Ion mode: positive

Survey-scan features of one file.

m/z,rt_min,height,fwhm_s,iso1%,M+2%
101.009,14.87,1.6e1,5,-,-
546.513,14.87,1.3e1,7,-,-
518.464,14.87,1.0e1,5,-,-
112.276,14.87,6.1e0,3,-,-
142.990,14.88,2.5e1,2,-,-
496.497,14.88,1.3e1,2,-,-
507.480,14.88,6.1e0,4,-,-
172.993,14.88,5.1e0,6,-,-
587.540,14.88,5.1e0,4,-,-
246.881,14.89,1.3e1,4,-,-
183.960,14.89,1.3e1,9,-,-
537.519,14.89,8.1e0,5,-,-
250.867,14.89,7.1e0,5,-,-
644.604,14.89,5.1e0,3,-,-
652.694,14.89,5.1e0,5,-,-
256.922,14.90,1.8e1,6,-,-
663.468,14.90,1.0e1,4,-,-
311.258,14.90,9.3e0,6,-,-
112.128,14.90,4.3e0,5,-,-
117.967,14.91,1.1e1,4,-,-
485.286,14.91,7.1e0,3,-,-
594.600,14.92,1.8e1,3,-,-
573.491,14.92,9.1e0,5,-,-
241.885,14.93,2.9e1,3,-,-
138.977,14.93,2.3e1,5,-,-
453.797,14.93,2.0e1,4,-,-
592.593,14.93,1.7e1,3,-,-
101.073,14.94,3.1e1,11,-,-
496.486,14.94,2.0e1,6,-,-
391.820,14.94,1.1e1,4,-,-
467.289,14.94,8.1e0,5,-,-
161.973,14.94,6.4e0,4,-,-
100.964,14.95,1.8e1,6,-,-
550.532,14.96,1.4e1,6,-,-
534.491,14.96,1.3e1,5,-,-
927.246,14.96,1.2e1,4,-,-
639.165,14.96,9.1e0,4,-,-
636.645,14.96,9.1e0,4,-,-
538.526,14.97,2.0e1,5,-,-
287.909,14.97,1.1e1,5,-,-
295.901,14.97,9.9e0,6,-,-
494.464,14.98,1.3e1,4,-,-
624.650,14.98,1.2e1,3,-,-
224.985,14.98,1.1e1,5,-,-
658.635,14.98,1.0e1,4,-,-
540.550,14.98,1.7e1,5,-,-
447.267,14.98,1.2e1,5,-,-
113.517,14.99,1.2e1,7,-,-
562.539,14.99,1.1e1,6,-,-
240.890,14.99,9.1e0,4,-,-
137.967,15.00,1.8e1,7,-,-
592.585,15.00,1.6e1,5,-,-
518.456,15.00,9.1e0,3,-,-
690.688,15.00,7.1e0,5,-,-
622.631,15.01,1.9e1,3,-,-
103.959,15.01,1.3e1,4,-,-
498.515,15.01,1.2e1,6,-,-
286.915,15.02,2.4e1,4,-,-
146.987,15.02,1.7e1,4,-,-
522.511,15.03,1.9e1,6,-,-
140.962,15.03,1.4e1,3,-,-
273.167,15.03,9.1e0,5,-,-
638.659,15.03,9.1e0,7,-,-
453.789,15.04,3.6e1,11,-,-
313.271,15.04,2.1e1,4,-,-
656.614,15.04,1.2e1,6,-,-
607.586,15.04,1.0e1,4,-,-
128.957,15.04,9.1e0,3,-,-
314.916,15.04,7.3e0,6,-,-
146.978,15.04,2.1e1,5,-,-
113.522,15.04,1.3e1,4,-,-
632.613,15.04,1.3e1,9,-,-
282.274,15.04,1.1e1,4,-,-
241.886,15.05,3.0e1,3,-,-
178.990,15.05,1.4e1,6,-,-
572.525,15.05,1.3e1,3,-,-
523.505,15.05,1.1e1,5,-,-
480.446,15.06,1.6e1,5,-,-
494.476,15.06,1.5e1,3,-,-
112.079,15.06,9.1e0,4,-,-
156.991,15.07,2.4e1,8,-,-
636.638,15.07,1.5e1,4,-,-
662.666,15.07,1.3e1,9,-,-
101.966,15.07,1.1e1,6,-,-
291.888,15.07,7.1e0,3,-,-
632.623,15.08,1.8e1,3,-,-
167.991,15.08,1.7e1,3,-,-
546.510,15.08,1.4e1,4,-,-
642.586,15.08,1.0e1,6,-,-
157.090,15.08,4.4e0,6,-,-
552.560,15.09,2.1e1,4,-,-
520.494,15.09,2.0e1,4,-,-
112.120,15.09,1.1e1,3,-,-
402.819,15.09,1.1e1,3,-,-
670.610,15.09,9.1e0,4,-,-
146.983,15.09,2.5e1,6,-,-
114.017,15.09,2.3e1,14,-,-
113.971,15.10,2.4e1,4,-,-
578.571,15.10,1.7e1,9,-,-
637.630,15.10,1.3e1,4,-,-
470.466,15.10,7.6e0,6,-,-
539.535,15.10,7.1e0,6,-,-
363.806,15.10,5.1e0,3,-,-
524.520,15.11,2.5e1,9,-,-
596.617,15.11,1.4e1,9,-,-
103.957,15.11,1.2e1,4,-,-
563.550,15.11,1.0e1,5,-,-
215.898,15.11,8.5e0,6,-,-
494.816,15.12,2.6e1,13,-,-
158.968,15.12,2.3e1,5,-,-
594.606,15.12,2.1e1,5,-,-
508.485,15.12,2.1e1,5,-,-
579.561,15.12,1.1e1,4,-,-
525.531,15.12,1.1e1,3,-,-
125.973,15.12,1.1e1,5,-,-
114.517,15.12,1.1e1,4,-,-
241.888,15.13,3.0e1,6,-,-
114.019,15.13,2.8e1,11,-,-
564.552,15.13,2.2e1,5,-,-
644.624,15.13,1.6e1,7,-,-
554.567,15.13,1.5e1,5,-,-
650.658,15.13,1.2e1,7,-,-
100.472,15.13,7.1e0,6,-,-
586.541,15.13,7.1e0,4,-,-
256.920,15.14,2.4e1,8,-,-
540.543,15.14,1.4e1,5,-,-
125.977,15.14,1.1e1,5,-,-
105.952,15.14,6.1e0,5,-,-
138.981,15.15,3.3e1,12,-,-
313.903,15.15,2.4e1,4,-,-
286.909,15.15,3.2e1,10,-,-
246.886,15.15,1.5e1,13,-,-
602.579,15.15,1.5e1,5,-,-
102.509,15.15,1.4e1,17,-,-
149.025,15.15,9.1e0,4,-,-
126.964,15.15,8.1e0,4,-,-
244.892,15.16,2.8e1,13,-,-
110.970,15.16,1.4e1,3,-,-
556.571,15.16,8.8e0,4,-,-
514.523,15.16,7.1e0,4,-,-
338.347,15.17,3.0e1,9,-,-
111.280,15.17,1.5e1,10,-,-
240.889,15.17,1.3e1,5,-,-
630.602,15.17,1.0e1,4,-,-
339.344,15.17,6.1e0,3,-,-
526.531,15.18,2.1e1,9,-,-
100.961,15.18,1.7e1,6,-,-
592.569,15.18,1.6e1,4,-,-
485.289,15.18,6.1e0,4,-,-
538.543,15.19,2.3e1,5,-,-
618.603,15.19,1.5e1,4,-,-
124.965,15.19,1.1e1,2,-,-
549.542,15.19,1.0e1,3,-,-
170.104,15.19,5.1e0,5,-,-
522.501,15.20,2.7e1,4,-,-
369.304,15.20,7.1e0,4,-,-
143.073,15.20,5.1e0,4,-,-
113.966,15.20,2.3e1,16,-,-
572.529,15.20,1.2e1,5,-,-
544.492,15.20,1.2e1,5,-,-
128.948,15.20,1.0e1,5,-,-
146.982,15.21,3.1e1,3,-,-
535.509,15.21,1.3e1,5,-,-
460.767,15.21,9.1e0,6,-,-
548.505,15.22,2.1e1,5,-,-
224.994,15.22,1.6e1,6,-,-
109.519,15.22,1.5e1,6,-,-
480.454,15.22,1.4e1,5,-,-
577.548,15.22,1.4e1,5,-,-
547.529,15.22,9.1e0,4,-,-
666.683,15.22,8.1e0,4,-,-
580.587,15.23,2.2e1,6,-,-
658.633,15.23,1.3e1,5,-,-
225.987,15.23,7.4e0,6,-,-
131.531,15.23,6.1e0,4,-,-
138.983,15.24,3.4e1,5,-,-
534.506,15.24,2.5e1,9,-,-
156.994,15.24,2.1e1,6,-,-
550.532,15.24,2.0e1,5,-,-
183.972,15.25,2.3e1,5,-,-
178.996,15.25,1.3e1,8,-,-
560.516,15.26,2.2e1,6,-,-
188.980,15.26,2.0e1,3,-,-
634.627,15.26,1.4e1,5,-,-
105.958,15.26,1.0e1,12,-,-
117.963,15.26,2.2e1,16,-,-
674.659,15.26,1.0e1,7,-,-
526.545,15.27,1.8e1,3,-,-
618.611,15.27,1.8e1,4,-,-
313.911,15.28,2.0e1,3,-,-
156.998,15.28,1.5e1,5,-,-
453.798,15.29,3.3e1,9,-,-
539.155,15.29,3.2e1,5,-,-
512.531,15.29,2.2e1,6,-,-
616.587,15.29,1.9e1,5,-,-
595.073,15.29,1.5e1,4,-,-
632.620,15.29,1.5e1,3,-,-
596.077,15.29,1.1e1,4,-,-
128.952,15.29,9.1e0,5,-,-
111.775,15.29,8.1e0,3,-,-
606.597,15.30,2.1e1,3,-,-
582.596,15.30,1.7e1,3,-,-
154.974,15.30,1.4e1,6,-,-
339.347,15.30,1.0e1,6,-,-
356.079,15.31,3.1e1,4,-,-
564.566,15.31,3.0e1,5,-,-
505.112,15.31,2.8e1,2,-,-
591.073,15.31,2.6e1,3,-,-
297.087,15.31,2.3e1,4,-,-
281.056,15.31,2.3e1,3,-,-
594.598,15.31,2.0e1,5,-,-
549.519,15.31,1.5e1,8,-,-
638.661,15.31,1.3e1,4,-,-
694.011,15.31,1.3e1,4,-,-
623.624,15.31,1.2e1,4,-,-
559.499,15.31,6.1e0,5,-,-
608.619,15.31,2.4e1,5,-,-
256.916,15.31,2.2e1,3,-,-
522.135,15.31,2.2e1,4,-,-
158.971,15.31,2.1e1,3,-,-
470.489,15.31,6.1e0,6,-,-
313.277,15.32,1.6e1,5,-,-
664.669,15.32,1.6e1,3,-,-
124.966,15.32,1.0e1,2,-,-
494.807,15.33,2.3e1,4,-,-
520.504,15.33,2.2e1,4,-,-
100.960,15.33,2.0e1,3,-,-
112.962,15.33,1.1e1,3,-,-
110.958,15.33,1.0e1,5,-,-
146.983,15.34,3.2e1,11,-,-
286.907,15.34,2.7e1,5,-,-
114.016,15.34,2.7e1,19,-,-
526.526,15.34,2.1e1,4,-,-
512.507,15.34,2.0e1,3,-,-
675.654,15.34,1.0e1,4,-,-
183.970,15.35,1.4e1,3,-,-
413.272,15.35,1.1e1,5,-,-
156.992,15.36,1.9e1,2,-,-
178.995,15.36,1.2e1,3,-,-
548.511,15.37,3.4e1,7,-,-
634.653,15.37,1.8e1,4,-,-
624.663,15.37,1.5e1,4,-,-
544.491,15.37,1.3e1,3,-,-
508.492,15.37,1.7e1,4,-,-
642.610,15.37,1.5e1,4,-,-
258.916,15.37,1.1e1,4,-,-
547.519,15.37,9.7e0,3,-,-
504.461,15.37,7.1e0,6,-,-
451.794,15.38,1.5e1,8,-,-
635.650,15.38,1.5e1,3,-,-
588.544,15.39,2.5e1,6,-,-
100.964,15.39,1.5e1,5,-,-
578.570,15.40,3.1e1,12,-,-
564.559,15.40,2.9e1,4,-,-
494.458,15.40,1.2e1,3,-,-
102.510,15.40,9.1e0,8,-,-
927.256,15.42,2.0e1,6,-,-
246.879,15.42,1.1e1,4,-,-
650.654,15.42,2.6e1,6,-,-
546.511,15.42,2.3e1,5,-,-
586.549,15.42,1.5e1,3,-,-
470.470,15.42,1.0e1,4,-,-
712.657,15.42,6.1e0,4,-,-
648.631,15.43,2.0e1,5,-,-
506.472,15.43,1.7e1,10,-,-
715.212,15.43,1.7e1,5,-,-
101.962,15.43,1.0e1,3,-,-
102.006,15.43,7.8e0,4,-,-
105.951,15.43,7.3e0,7,-,-
142.993,15.44,2.6e1,4,-,-
285.914,15.44,1.4e1,4,-,-
113.517,15.44,1.1e1,8,-,-
617.586,15.44,8.9e0,4,-,-
564.548,15.45,3.1e1,6,-,-
522.507,15.45,3.0e1,7,-,-
534.502,15.45,2.3e1,5,-,-
102.127,15.45,1.8e1,7,-,-
302.912,15.45,1.7e1,8,-,-
156.996,15.45,1.5e1,6,-,-
600.569,15.45,1.4e1,6,-,-
413.278,15.45,1.4e1,3,-,-
207.020,15.45,1.0e1,4,-,-
111.889,15.45,5.5e0,3,-,-
594.593,15.46,3.4e1,5,-,-
590.566,15.46,3.1e1,7,-,-
419.825,15.46,4.1e0,4,-,-
538.540,15.47,3.6e1,19,50,-
634.625,15.47,2.7e1,6,-,-
577.549,15.47,1.9e1,4,-,-
339.340,15.47,1.1e1,7,-,-
112.315,15.47,6.8e0,5,-,-
453.792,15.48,3.1e1,4,-,-
524.525,15.48,2.9e1,4,-,-
618.608,15.48,2.3e1,8,-,-
582.600,15.48,2.0e1,10,-,-
117.965,15.48,1.6e1,8,-,-
124.091,15.48,9.1e0,2,-,-
101.967,15.48,8.1e0,5,-,-
550.533,15.48,3.3e1,6,-,-
537.527,15.48,1.7e1,3,-,-
656.650,15.48,1.3e1,4,-,-
555.569,15.48,1.2e1,5,-,-
109.521,15.48,1.2e1,14,-,-
478.430,15.48,1.1e1,3,-,-
649.647,15.48,1.1e1,4,-,-
240.889,15.48,7.1e0,5,-,-
490.448,15.48,7.1e0,3,-,-
244.895,15.49,2.0e1,4,-,-
509.496,15.49,1.3e1,4,-,-
635.631,15.49,1.3e1,3,-,-
540.544,15.50,3.2e1,5,-,-
622.628,15.50,2.8e1,7,-,-
644.622,15.50,1.5e1,3,-,-
554.575,15.51,2.8e1,8,-,-
138.977,15.51,2.7e1,6,-,-
568.584,15.51,2.3e1,7,-,-
494.813,15.51,2.2e1,5,-,-
167.989,15.51,2.0e1,6,-,-
573.512,15.51,1.3e1,6,-,-
484.497,15.51,1.2e1,3,-,-
541.554,15.51,1.2e1,10,-,-
157.084,15.51,9.4e0,6,-,-
181.991,15.51,8.1e0,5,-,-
513.504,15.51,6.1e0,4,-,-
927.246,15.52,2.2e1,5,-,-
553.544,15.52,2.2e1,10,-,-
102.131,15.52,1.8e1,7,-,-
670.647,15.52,1.1e1,8,-,-
182.186,15.52,1.1e1,3,-,-
185.991,15.53,1.3e1,5,-,-
615.574,15.53,1.0e1,4,-,-
603.574,15.53,7.1e0,6,-,-
580.587,15.53,3.4e1,12,-,-
632.616,15.53,2.0e1,11,-,-
549.524,15.53,1.6e1,6,-,-
696.658,15.53,9.1e0,4,-,-
304.893,15.53,9.1e0,3,-,-
562.534,15.54,3.2e1,9,56,-
522.510,15.54,3.2e1,4,-,-
636.631,15.54,2.9e1,4,-,-
146.984,15.54,2.8e1,9,-,-
574.536,15.54,2.8e1,8,-,-
313.912,15.54,1.7e1,4,-,-
100.956,15.54,1.6e1,9,-,-
665.683,15.54,1.0e1,7,-,-
272.897,15.54,9.1e0,4,-,-
165.991,15.55,3.2e1,5,-,-
604.594,15.55,2.4e1,5,-,-
676.656,15.55,1.9e1,4,-,-
103.956,15.55,1.8e1,6,-,-
534.512,15.56,2.6e1,5,-,-
646.625,15.56,2.1e1,8,-,-
577.565,15.56,2.0e1,5,-,-
716.188,15.56,7.1e0,5,-,-
492.459,15.58,1.4e1,6,-,-
1024.212,15.58,7.3e0,4,-,-
592.583,15.59,3.6e1,14,-,-
663.662,15.59,1.4e1,4,-,-
453.792,15.59,2.7e1,6,-,-
560.519,15.59,2.4e1,5,-,-
521.500,15.59,1.7e1,5,-,-
611.635,15.59,1.6e1,6,-,-
525.519,15.59,1.3e1,7,-,-
113.520,15.59,1.3e1,8,-,-
559.500,15.59,1.2e1,5,-,-
548.513,15.60,2.4e1,5,-,-
636.660,15.60,2.2e1,6,-,-
105.957,15.60,1.1e1,9,-,-
165.994,15.61,3.1e1,14,-,-
513.512,15.61,1.0e1,3,-,-
522.499,15.62,3.1e1,4,-,-
507.478,15.62,8.1e0,6,-,-
127.972,15.62,4.1e0,3,-,-
145.963,15.63,3.4e1,4,-,-
580.578,15.63,3.2e1,8,-,-
664.664,15.63,2.0e1,6,-,-
102.128,15.63,1.8e1,6,-,-
113.962,15.63,1.6e1,5,-,-
413.271,15.63,1.4e1,4,-,-
536.523,15.64,3.6e1,9,-,-
524.521,15.64,3.2e1,4,-,-
494.813,15.64,2.1e1,2,-,-
586.541,15.64,1.7e1,6,-,-
597.606,15.64,1.7e1,4,-,-
637.644,15.64,1.6e1,4,-,-
527.529,15.64,1.0e1,5,-,-
110.964,15.64,6.1e0,4,-,-
554.559,15.64,3.2e1,4,-,-
540.544,15.64,3.0e1,3,-,-
453.780,15.64,2.7e1,3,-,-
639.166,15.64,9.5e0,3,-,-
284.920,15.65,3.7e1,4,-,-
622.638,15.65,3.5e1,17,-,-
650.664,15.65,2.6e1,8,-,-
638.647,15.65,2.4e1,6,-,-
508.490,15.65,2.4e1,6,-,-
244.891,15.65,1.3e1,5,-,-
313.909,15.65,1.2e1,5,-,-
486.514,15.65,1.0e1,6,-,-
496.490,15.66,2.0e1,16,-,-
